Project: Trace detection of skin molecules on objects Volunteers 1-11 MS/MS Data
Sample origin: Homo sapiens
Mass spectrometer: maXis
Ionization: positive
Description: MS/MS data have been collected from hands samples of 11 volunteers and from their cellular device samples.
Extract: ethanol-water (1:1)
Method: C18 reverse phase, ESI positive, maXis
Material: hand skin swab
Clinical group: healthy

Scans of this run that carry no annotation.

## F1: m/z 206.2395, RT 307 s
206.2368 100
125.9871 28
162.0117 18
143.9966 13
184.2089 13
83.0976 12
128.0537 11
178.1297 10
188.0701 2

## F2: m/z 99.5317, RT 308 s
99.0535 100
98.5108 53
100.0307 47
99.5281 42

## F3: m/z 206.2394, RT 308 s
206.2398 100
93.0707 19
125.9875 19
145.9314 16
193.1885 11

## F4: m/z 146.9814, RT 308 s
123.9614 100
146.9797 93
144.0753 63
104.0101 56
105.9564 56
134.9616 43
130.0060 41
134.0159 41

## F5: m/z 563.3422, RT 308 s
563.3410 100
542.6495 28
444.0409 27
254.1408 26
497.4588 24
270.1758 24
451.3336 23
133.0851 23
550.6475 22
560.7981 22

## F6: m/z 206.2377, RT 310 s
206.2347 100
84.0721 21
146.0683 21
194.1073 20
145.9361 19
195.1144 19
143.9893 7
188.1736 3

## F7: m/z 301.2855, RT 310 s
240.2295 100
241.2356 51
111.0396 36
104.9696 35
227.2149 32
184.9437 29
142.0176 26
283.0989 26
299.1554 26
245.1038 24

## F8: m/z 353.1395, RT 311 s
353.1361 100
152.9598 12
303.9699 7
125.1312 6
195.2116 6
315.1320 6
139.1548 6
85.1020 5
226.1848 5
239.1219 5

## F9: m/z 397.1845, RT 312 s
351.1559 100
333.1407 87
352.1620 45
315.1295 40
335.1371 31
394.2244 30
112.1216 30
162.0495 30
305.1992 29
247.0912 27

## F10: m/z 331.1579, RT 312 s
148.9884 100
331.1552 39
198.1854 11
166.9978 7
150.9821 6
149.9882 5
199.1872 4

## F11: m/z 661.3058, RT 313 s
353.1376 100
354.1416 20
355.1396 12
257.1508 6
276.9607 5
357.1359 5
356.1302 4
245.1505 4
333.2864 4
365.1263 3

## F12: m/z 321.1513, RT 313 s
321.1472 100
286.9165 23
259.9920 18
169.6536 16

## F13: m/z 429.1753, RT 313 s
365.1319 100
257.1423 54
239.1324 50
383.1395 43
275.1521 28
347.1179 28
366.1341 21
401.1505 12
258.1436 9
367.1291 9

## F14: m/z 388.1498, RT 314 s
365.1288 100
257.1423 94
341.1310 66
275.1538 62
347.1206 58
239.1333 53
383.1386 34
323.1102 26
240.1365 25
293.1602 25

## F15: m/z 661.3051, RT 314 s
353.1373 100
354.1402 24
365.1330 14
355.1367 9
641.3035 8
348.1278 6
384.1545 5
191.1042 5
495.7963 4
203.1775 4

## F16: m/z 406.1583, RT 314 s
365.1337 100
383.1446 59
154.9488 51
109.9858 48
318.1933 48
323.1259 46
356.1331 44
111.1234 43
341.1186 42
148.8723 41

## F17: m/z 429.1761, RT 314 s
365.1315 100
257.1418 47
239.1308 33
341.1314 28
275.1525 25
347.1204 25
383.1435 22
366.1348 20
384.1454 18
364.1455 16

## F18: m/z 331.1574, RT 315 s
148.9877 100
198.1846 35
331.1551 35
150.9835 9
167.0002 8
256.2271 5
199.1887 5
183.1735 4
103.8720 3
195.8094 3

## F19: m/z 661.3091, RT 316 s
353.1372 100
354.1426 31
393.3088 19
394.3125 12
623.2944 11
341.7668 10
369.1497 9
415.0905 9
469.1156 9
393.3676 9

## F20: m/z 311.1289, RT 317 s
311.1261 100
142.9373 52
183.1797 18
177.1590 11
95.0844 10
183.1983 9
161.9151 8
144.9333 8
309.1406 8
252.1278 8

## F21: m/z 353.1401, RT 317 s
311.1264 100
353.1359 64
312.1296 57
142.9380 31
210.2543 22
316.1315 22
311.1721 20
313.1230 20
152.9621 19
195.7926 19

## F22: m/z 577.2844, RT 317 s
311.1241 100
288.2534 86
289.2570 30
312.1290 25
106.0851 20
88.0744 16
142.9411 14
313.1235 9
288.3564 8
290.2643 7

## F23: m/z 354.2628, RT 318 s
354.2621 100
311.1273 32
312.1361 10
142.9363 10
188.9000 10
313.1568 10
151.1474 9
256.2343 9
298.9043 8
152.9598 8

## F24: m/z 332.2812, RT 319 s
198.1843 100
148.9867 49
199.1918 32
135.1279 22
256.2630 22
149.0155 22
332.2790 21
167.0087 18
271.0851 17
120.9529 17

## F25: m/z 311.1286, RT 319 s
311.1253 100
142.9376 16
199.0823 10
220.2807 9
288.8775 8
141.0902 8
297.1810 8
273.2247 7
253.1052 7
186.1956 6

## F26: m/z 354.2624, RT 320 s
354.2610 100
311.1277 27
142.9389 21
333.1434 18
312.1314 16
352.1641 16
139.1503 16
351.1443 15
315.1281 14
96.0880 14

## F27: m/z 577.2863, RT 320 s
311.1259 100
288.2541 81
289.2567 44
299.1682 39
312.1329 27
300.1674 20
290.2583 18
312.9894 14
142.9384 13
337.2015 13

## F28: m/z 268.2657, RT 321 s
268.2646 100
99.0425 12
115.0808 11
96.0821 10
111.1152 10
254.0901 10
250.0767 9
95.0827 9
255.0040 8
210.2317 8

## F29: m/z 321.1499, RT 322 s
321.1460 100
237.1270 10
152.0535 9
85.1020 8
212.2405 8
278.1347 7
98.1065 6
308.1137 6
125.1312 6
263.1185 6

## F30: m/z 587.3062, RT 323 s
321.1464 100
311.1269 67
323.1587 34
300.1906 31
310.2316 28
275.1410 21
495.3182 21
227.0081 20
280.9612 20
266.2079 19
